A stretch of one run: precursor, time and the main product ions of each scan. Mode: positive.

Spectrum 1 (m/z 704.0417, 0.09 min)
602.042,44 / 644.010,999 /
645.012,200 / 685.975,55

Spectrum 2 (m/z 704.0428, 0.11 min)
602.023,105 / 622.047,48 /
644.009,999 / 645.010,110

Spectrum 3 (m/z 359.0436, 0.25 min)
126.974,65 / 132.003,231 /
138.053,36 / 144.985,33 /
146.019,141 / 160.035,52 /
175.045,36 / 178.010,33 /
189.061,54 / 199.990,344 /
203.077,33 / 204.023,276 /
226.006,80 / 243.032,50 /
255.033,202 / 257.048,153 /
269.049,999 / 270.052,80 /
271.062,48 / 283.028,31 /
287.059,54 / 301.038,410 /
315.054,45 / 359.043,539

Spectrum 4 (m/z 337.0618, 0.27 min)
103.984,30 / 117.988,31 /
120.004,29 / 132.003,520 /
134.018,46 / 138.052,123 /
145.983,42 / 146.019,442 /
147.023,31 / 160.034,126 /
161.030,27 / 164.027,44 /
175.046,292 / 177.060,40 /
178.009,255 / 182.042,42 /
189.061,93 / 190.007,40 /
203.077,319 / 204.024,704 /
204.081,41 / 205.028,76 /
217.056,57 / 221.051,118 /
221.087,60 / 233.050,185 /
234.051,28 / 235.066,50 /
247.066,107 / 261.047,166 /
277.031,27 / 279.057,736 /
280.060,61 / 293.071,57 /
317.058,30 / 337.061,999

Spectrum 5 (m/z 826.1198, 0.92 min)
188.070,327 / 189.075,35 /
205.097,140 / 622.029,999 /
623.031,140

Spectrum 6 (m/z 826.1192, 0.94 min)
188.071,334 / 189.074,57 /
205.098,114 / 622.029,999 /
623.031,141

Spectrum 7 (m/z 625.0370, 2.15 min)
477.989,41 / 540.006,110 /
558.015,39 / 622.029,999 /
623.032,173

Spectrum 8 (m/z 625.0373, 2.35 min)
477.988,45 / 540.007,113 /
558.017,36 / 622.029,999 /
623.032,175

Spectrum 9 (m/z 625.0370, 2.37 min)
477.989,44 / 540.006,110 /
558.017,31 / 622.029,999 /
623.032,175

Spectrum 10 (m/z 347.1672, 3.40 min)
177.984,42 / 222.159,46 /
347.167,999

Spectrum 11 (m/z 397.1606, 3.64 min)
136.039,12 / 361.185,98 /
397.159,999

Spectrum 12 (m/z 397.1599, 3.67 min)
91.053,10 / 133.967,12 /
234.147,14 / 361.185,72 /
362.180,15 / 363.181,10 /
397.160,999

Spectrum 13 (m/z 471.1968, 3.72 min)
108.046,16 / 156.012,7 /
156.076,31 / 218.023,11 /
236.092,5 / 254.103,8 /
259.115,9 / 286.091,8 /
303.139,5 / 311.082,12 /
318.068,7 / 353.093,42 /
435.222,90 / 436.222,23 /
471.197,999

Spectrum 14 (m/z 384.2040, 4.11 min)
156.139,98 / 178.121,103 /
183.147,116 / 205.132,999 /
206.133,70 / 384.207,66

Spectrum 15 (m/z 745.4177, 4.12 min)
602.018,30 / 745.420,999

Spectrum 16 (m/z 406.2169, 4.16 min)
89.060,100 / 207.060,51 /
221.136,50 / 232.881,45 /
233.070,66 / 246.185,159 /
264.194,58 / 381.196,50 /
403.711,55 / 406.215,999

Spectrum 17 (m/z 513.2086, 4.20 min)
233.077,55 / 477.234,88 /
478.235,33 / 511.264,41 /
511.310,68 / 513.208,999

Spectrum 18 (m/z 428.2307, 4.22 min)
177.113,43 / 233.071,44 /
277.095,45 / 280.149,33 /
425.218,59 / 425.725,50 /
426.224,36 / 426.725,33 /
428.231,999

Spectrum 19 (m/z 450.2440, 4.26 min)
89.061,45 / 111.042,19 /
119.083,18 / 133.084,18 /
196.089,24 / 203.141,21 /
207.052,24 / 221.150,23 /
233.072,39 / 239.165,23 /
251.082,28 / 277.095,18 /
278.096,27 / 447.229,53 /
447.742,55 / 448.237,26 /
450.244,999

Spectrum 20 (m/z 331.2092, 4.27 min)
111.082,15 / 227.121,25 /
240.089,17 / 243.160,23 /
255.112,140 / 256.116,28 /
283.106,18 / 329.194,44 /
331.208,999

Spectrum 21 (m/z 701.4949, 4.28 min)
622.029,30 / 644.006,232 /
701.494,999

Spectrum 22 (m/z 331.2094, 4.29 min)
210.090,23 / 227.117,25 /
240.091,33 / 241.091,18 /
243.163,18 / 255.113,144 /
256.118,22 / 329.194,106 /
331.209,999

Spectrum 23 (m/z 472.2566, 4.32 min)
133.086,39 / 144.082,35 /
373.117,23 / 469.246,77 /
469.754,29 / 472.256,999

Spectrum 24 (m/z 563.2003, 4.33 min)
389.231,38 / 527.221,103 /
528.224,27 / 529.224,26 /
563.199,999

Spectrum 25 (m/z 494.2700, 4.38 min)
332.223,136 / 333.062,54 /
353.113,47 / 417.241,47 /
455.187,99 / 491.160,774 /
491.769,60 / 492.166,160 /
492.296,95 / 494.268,999

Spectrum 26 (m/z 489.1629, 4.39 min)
164.921,69 / 385.057,65 /
453.192,140 / 455.195,52 /
489.163,999

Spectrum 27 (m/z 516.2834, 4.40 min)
133.087,26 / 164.921,25 /
177.115,30 / 513.272,73 /
513.776,33 / 514.281,30 /
516.284,999

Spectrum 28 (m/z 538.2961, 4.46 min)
89.061,27 / 133.085,26 /
361.178,23 / 535.292,62 /
535.804,19 / 538.296,999

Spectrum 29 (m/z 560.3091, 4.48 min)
123.044,19 / 133.084,37 /
199.019,42 / 217.031,34 /
347.227,28 / 387.216,86 /
557.297,57 / 560.310,999

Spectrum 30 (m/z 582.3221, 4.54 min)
133.087,82 / 480.913,29 /
579.309,58 / 582.321,999

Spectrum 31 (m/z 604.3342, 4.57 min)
187.154,32 / 299.136,39 /
325.183,39 / 429.236,36 /
450.233,32 / 601.297,40 /
604.336,999

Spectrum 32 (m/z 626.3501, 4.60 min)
476.997,36 / 541.009,95 /
559.019,50 / 622.031,35 /
623.032,999 / 624.036,237 /
626.349,163

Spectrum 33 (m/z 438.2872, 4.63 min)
247.132,214 / 272.200,83 /
274.216,815 / 275.217,93 /
292.228,173 / 436.271,63 /
438.285,999

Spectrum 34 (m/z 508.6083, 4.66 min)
291.172,139 / 313.215,188 /
346.239,999 / 347.243,300 /
481.263,132 / 506.609,141

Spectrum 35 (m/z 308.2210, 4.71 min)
122.061,50 / 131.002,22 /
136.077,77 / 179.131,122 /
192.138,24 / 262.215,117 /
290.212,688 / 291.217,108 /
306.209,27 / 308.222,999

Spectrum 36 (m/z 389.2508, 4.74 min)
129.065,49 / 149.021,48 /
157.062,172 / 308.751,44 /
387.235,81 / 389.250,999

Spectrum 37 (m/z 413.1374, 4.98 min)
95.086,31 / 97.065,38 /
107.085,31 / 131.083,33 /
133.103,50 / 142.938,999 /
144.936,59 / 145.103,53 /
157.101,71 / 159.120,43 /
171.115,53 / 189.129,39 /
197.133,114 / 213.163,153 /
253.196,174 / 254.202,67 /
271.199,49

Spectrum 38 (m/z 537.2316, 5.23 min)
176.913,49 / 195.959,60 /
359.256,999 / 360.258,136 /
534.321,49 / 535.286,102

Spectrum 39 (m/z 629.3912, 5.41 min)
81.071,80 / 109.101,49 /
123.117,61 / 213.161,61 /
241.193,59 / 253.195,96 /
255.209,50 / 281.226,85 /
299.139,177 / 325.253,100 /
363.301,49 / 381.314,999 /
382.317,168 / 383.328,48 /
399.323,416 / 400.332,89 /
417.335,97 / 418.335,113

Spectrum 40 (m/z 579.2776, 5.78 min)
253.136,47 / 269.129,61 /
297.122,999 / 298.128,94 /
299.141,124 / 367.223,40 /
385.235,241 / 386.238,53 /
403.183,33 / 403.246,658 /
404.250,130 / 405.250,56 /
488.273,38 / 565.254,31 /
579.283,50

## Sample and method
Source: Homo sapiens
Mass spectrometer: maXis
Preparation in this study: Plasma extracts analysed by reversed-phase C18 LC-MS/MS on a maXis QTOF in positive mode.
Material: blood plasma
Method: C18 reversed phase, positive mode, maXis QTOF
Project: ONR - Human-Plasma - QTOF
Tags: human, plasma
MassIVE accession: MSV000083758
